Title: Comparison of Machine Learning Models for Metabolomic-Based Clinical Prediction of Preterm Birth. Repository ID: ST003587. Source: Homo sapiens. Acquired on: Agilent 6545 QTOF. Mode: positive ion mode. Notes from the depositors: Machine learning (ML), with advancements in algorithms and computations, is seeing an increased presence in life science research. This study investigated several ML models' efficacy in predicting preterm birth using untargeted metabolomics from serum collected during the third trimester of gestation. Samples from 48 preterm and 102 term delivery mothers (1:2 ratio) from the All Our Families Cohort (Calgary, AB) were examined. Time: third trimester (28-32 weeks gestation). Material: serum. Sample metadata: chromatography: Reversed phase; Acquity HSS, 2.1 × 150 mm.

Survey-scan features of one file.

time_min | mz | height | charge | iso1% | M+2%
3.46 | 91.054 | 1.1e3 | - | - | -
3.46 | 462.219 | 7.3e2 | - | - | -
3.46 | 221.169 | 7.2e2 | - | - | -
3.46 | 531.277 | 6.2e2 | - | - | -
3.47 | 390.198 | 4.0e3 | 1 | 24 | -
3.47 | 394.232 | 4.0e3 | 1 | 19 | -
3.47 | 275.109 | 2.7e3 | 1 | 16 | -
3.47 | 143.072 | 2.6e3 | - | - | -
3.47 | 160.075 | 1.7e3 | - | - | -
3.47 | 117.057 | 1.6e3 | - | - | -
3.47 | 379.182 | 1.2e3 | - | - | -
3.47 | 302.146 | 1.2e3 | - | - | -
3.47 | 115.054 | 1.1e3 | - | - | -
3.47 | 406.193 | 6.1e2 | - | - | -
3.48 | 130.065 | 3.1e3 | - | - | -
3.48 | 249.061 | 2.0e3 | 1 | 15 | -
3.48 | 142.065 | 1.7e3 | - | - | -
3.48 | 289.048 | 1.1e3 | - | - | -
3.48 | 195.063 | 9.5e2 | - | - | -
3.48 | 447.132 | 7.1e2 | - | - | -
3.48 | 142.538 | 6.2e2 | - | - | -
3.48 | 633.309 | 6.0e2 | - | - | -
3.48 | 635.323 | 8.3e2 | - | - | -
3.48 | 492.229 | 7.0e2 | - | - | -
3.48 | 420.208 | 6.8e2 | - | - | -
3.49 | 431.225 | 4.4e3 | - | - | -
3.49 | 301.125 | 1.3e3 | - | - | -
3.49 | 515.281 | 1.7e3 | - | - | -
3.49 | 432.218 | 9.2e2 | - | - | -
3.50 | 238.107 | 1.7e3 | - | - | -
3.50 | 200.090 | 1.0e3 | - | - | -
3.50 | 283.174 | 6.2e2 | - | - | -
3.50 | 219.110 | 3.7e3 | 1 | 11 | -
3.50 | 161.065 | 1.3e3 | - | - | -
3.50 | 346.176 | 7.0e2 | - | - | -
3.51 | 464.235 | 1.6e3 | 1 | 25 | -
3.51 | 114.091 | 1.3e3 | - | - | -
3.51 | 373.191 | 9.1e2 | - | - | -
3.52 | 269.099 | 2.4e3 | - | - | -
3.52 | 289.124 | 1.8e3 | - | - | -
3.52 | 172.052 | 9.5e2 | - | - | -
3.53 | 255.132 | 1.0e3 | - | - | -
3.53 | 197.128 | 8.7e2 | - | - | -
3.53 | 178.084 | 1.2e3 | - | - | -
3.53 | 259.114 | 9.2e2 | - | - | -
3.53 | 199.156 | 6.7e2 | - | - | -
3.54 | 281.112 | 3.4e3 | 1 | 15 | 18
3.54 | 173.107 | 2.0e3 | 1 | 14 | -
3.54 | 189.123 | 1.3e3 | - | - | -
3.54 | 177.050 | 8.7e2 | - | - | -
3.54 | 445.240 | 4.7e3 | 1 | 19 | -
3.54 | 237.159 | 1.7e3 | - | - | -
3.54 | 115.075 | 1.1e3 | - | - | -
3.54 | 258.108 | 6.6e2 | - | - | -
3.55 | 233.063 | 1.2e3 | - | - | -
3.55 | 102.091 | 7.6e2 | - | - | -
3.55 | 315.140 | 8.8e2 | - | - | -
3.55 | 168.063 | 7.4e2 | - | - | -
3.56 | 271.114 | 3.3e3 | 1 | 14 | -
3.56 | 319.162 | 3.4e3 | - | - | -
3.56 | 418.226 | 2.5e3 | - | - | -
3.56 | 337.172 | 1.5e3 | - | - | -
3.56 | 167.068 | 7.1e2 | - | - | -
3.57 | 432.209 | 4.3e3 | 1 | 20 | -
3.57 | 404.214 | 3.6e3 | 1 | 18 | -
3.57 | 448.240 | 1.8e3 | - | - | -
3.57 | 556.308 | 8.0e2 | - | - | -
3.58 | 105.525 | 3.1e3 | - | - | -
3.58 | 150.044 | 1.2e3 | - | - | -
3.58 | 96.520 | 9.1e2 | - | - | -
3.58 | 153.052 | 3.4e3 | - | - | -
3.58 | 261.141 | 3.4e3 | 1 | 16 | -
3.58 | 113.059 | 2.8e3 | - | - | -
3.58 | 305.096 | 2.3e3 | 1 | 17 | -
3.58 | 131.036 | 1.8e3 | - | - | -
3.58 | 327.078 | 1.5e3 | - | - | -
3.58 | 210.043 | 1.0e3 | - | - | -
3.58 | 582.297 | 9.5e2 | - | - | -
3.58 | 226.016 | 8.0e2 | - | - | -
3.58 | 299.079 | 7.9e2 | - | - | -
3.58 | 291.132 | 6.7e2 | - | - | -
3.59 | 180.099 | 2.2e3 | - | - | -
3.59 | 543.286 | 2.2e3 | 1 | 22 | -
3.59 | 261.064 | 1.3e3 | - | - | -
3.59 | 299.145 | 1.1e3 | - | - | -
3.59 | 103.590 | 9.1e2 | - | - | -
3.59 | 195.149 | 6.6e2 | - | - | -
3.59 | 193.045 | 6.1e2 | - | - | -
3.59 | 151.032 | 3.2e3 | 1 | 10 | -
3.59 | 126.091 | 1.6e3 | - | - | -
3.59 | 148.112 | 1.2e3 | - | - | -
3.59 | 240.158 | 6.8e2 | - | - | -
3.59 | 298.125 | 6.7e2 | - | - | -
3.60 | 545.292 | 2.7e3 | 1 | 34 | -
3.60 | 410.226 | 1.7e3 | - | - | -
3.60 | 617.313 | 1.5e3 | - | - | -
3.60 | 165.138 | 8.2e2 | - | - | -
3.60 | 245.099 | 3.1e3 | 1 | 14 | -
3.60 | 345.150 | 1.0e3 | - | - | -
3.61 | 271.164 | 7.7e2 | - | - | -
3.61 | 200.127 | 7.4e2 | - | - | -
3.61 | 263.079 | 7.3e2 | - | - | -
3.61 | 211.057 | 6.8e2 | - | - | -
3.61 | 182.080 | 1.9e3 | - | - | -
3.61 | 154.084 | 1.2e3 | - | - | -
3.62 | 221.077 | 3.3e3 | 1 | 14 | -
3.62 | 303.140 | 2.2e3 | 1 | 13 | -
3.62 | 239.088 | 1.8e3 | - | - | -
3.62 | 132.102 | 1.3e3 | - | - | -
3.62 | 158.117 | 1.2e3 | - | - | -
3.62 | 159.065 | 7.4e2 | - | - | -
3.62 | 199.094 | 3.3e3 | 1 | 11 | -
3.62 | 208.094 | 1.2e3 | - | - | -
3.62 | 275.135 | 9.1e2 | - | - | -
3.62 | 374.202 | 6.2e2 | - | - | -
3.63 | 168.099 | 9.6e2 | - | - | -
3.63 | 259.078 | 8.6e2 | - | - | -
3.63 | 515.282 | 6.8e2 | 1 | 36 | -
3.64 | 228.133 | 6.1e2 | - | - | -
3.65 | 189.123 | 3.0e3 | - | - | -
3.65 | 437.224 | 6.8e2 | - | - | -
3.66 | 171.099 | 8.6e2 | - | - | -
3.67 | 198.083 | 3.5e3 | - | - | -
3.67 | 117.549 | 2.4e3 | - | - | -
3.67 | 122.546 | 8.5e2 | - | - | -
3.67 | 106.041 | 7.0e2 | - | - | -
3.67 | 185.104 | 6.5e2 | - | - | -
3.67 | 441.162 | 6.2e2 | - | - | -
3.67 | 198.044 | 4.6e3 | - | - | -
3.67 | 133.065 | 1.1e3 | - | - | -
3.67 | 311.126 | 9.6e2 | - | - | -
3.67 | 96.080 | 8.4e2 | - | - | -
3.67 | 76.523 | 8.4e2 | - | - | -
3.67 | 357.210 | 7.3e2 | - | - | -
3.67 | 125.535 | 6.8e2 | - | - | -
3.67 | 124.007 | 6.3e2 | - | - | -
3.68 | 208.133 | 1.2e3 | - | - | -
3.68 | 153.578 | 8.9e2 | - | - | -
3.68 | 239.069 | 6.2e2 | - | - | -
3.69 | 102.091 | 4.1e3 | - | - | -
3.69 | 232.154 | 1.0e3 | - | - | -
3.69 | 234.109 | 8.6e2 | - | - | -
3.69 | 198.584 | 6.2e2 | - | - | -
3.70 | 255.170 | 2.8e3 | - | - | -
3.70 | 184.097 | 1.3e3 | - | - | -
3.70 | 158.096 | 1.3e3 | - | - | -
3.70 | 344.156 | 8.2e2 | - | - | -
3.71 | 223.141 | 1.0e3 | - | - | -
3.71 | 265.153 | 2.3e3 | 1 | 16 | -
3.71 | 300.201 | 6.7e2 | - | - | -
3.72 | 209.137 | 1.3e3 | - | - | -
3.72 | 283.173 | 8.0e2 | - | - | -
3.72 | 217.097 | 4.1e3 | 1 | 15 | -
3.72 | 259.114 | 2.6e3 | - | - | -
3.73 | 413.214 | 2.0e3 | - | - | -
3.73 | 238.104 | 8.6e2 | - | - | -
3.73 | 136.046 | 7.4e2 | - | - | -
3.73 | 102.032 | 7.2e2 | - | - | -
3.74 | 225.043 | 2.8e3 | - | - | -
3.74 | 163.073 | 2.2e3 | - | - | -
3.74 | 122.045 | 1.7e3 | - | - | -
3.74 | 131.049 | 1.5e3 | - | - | -
3.74 | 390.198 | 8.5e2 | - | - | -
3.74 | 110.536 | 7.6e2 | - | - | -
3.74 | 130.030 | 6.8e2 | - | - | -
3.74 | 180.577 | 6.6e2 | - | - | -
3.74 | 187.096 | 2.6e3 | - | - | -
3.74 | 543.277 | 2.3e3 | 1 | 30 | -
3.74 | 81.018 | 1.2e3 | - | - | -
3.74 | 447.152 | 9.9e2 | - | - | -
3.74 | 192.072 | 8.8e2 | - | - | -
3.74 | 464.235 | 8.6e2 | - | - | -
3.74 | 271.051 | 8.3e2 | - | - | -
3.74 | 122.031 | 7.7e2 | - | - | -
3.74 | 168.054 | 6.7e2 | - | - | -
3.75 | 249.070 | 3.9e3 | 1 | 14 | -
3.75 | 434.224 | 3.5e3 | - | - | -
3.75 | 515.282 | 3.3e3 | 1 | 25 | -
3.75 | 151.076 | 3.1e3 | 1 | 14 | -
3.75 | 271.114 | 1.9e3 | - | - | -
3.75 | 207.062 | 1.5e3 | - | - | -
3.75 | 142.544 | 1.3e3 | - | - | -
3.75 | 240.120 | 1.1e3 | - | - | -
3.75 | 291.131 | 1.0e3 | - | - | -
3.75 | 105.070 | 1.0e3 | - | - | -
3.75 | 200.089 | 9.3e2 | - | - | -
3.75 | 335.157 | 9.3e2 | - | - | -
3.75 | 335.100 | 7.5e2 | - | - | -
3.75 | 453.169 | 7.1e2 | - | - | -
3.75 | 213.109 | 3.0e3 | - | - | -
3.75 | 243.053 | 1.9e3 | - | - | -
3.75 | 224.082 | 7.9e2 | - | - | -
3.76 | 372.188 | 2.2e3 | 1 | 22 | -
3.76 | 252.133 | 7.5e2 | - | - | -
3.76 | 506.244 | 6.2e2 | - | - | -
3.76 | 590.321 | 1.1e3 | - | - | -
3.76 | 445.240 | 7.5e2 | - | - | -
3.77 | 159.112 | 1.1e3 | - | - | -
3.77 | 394.232 | 9.4e2 | - | - | -
3.77 | 352.222 | 8.8e2 | - | - | -
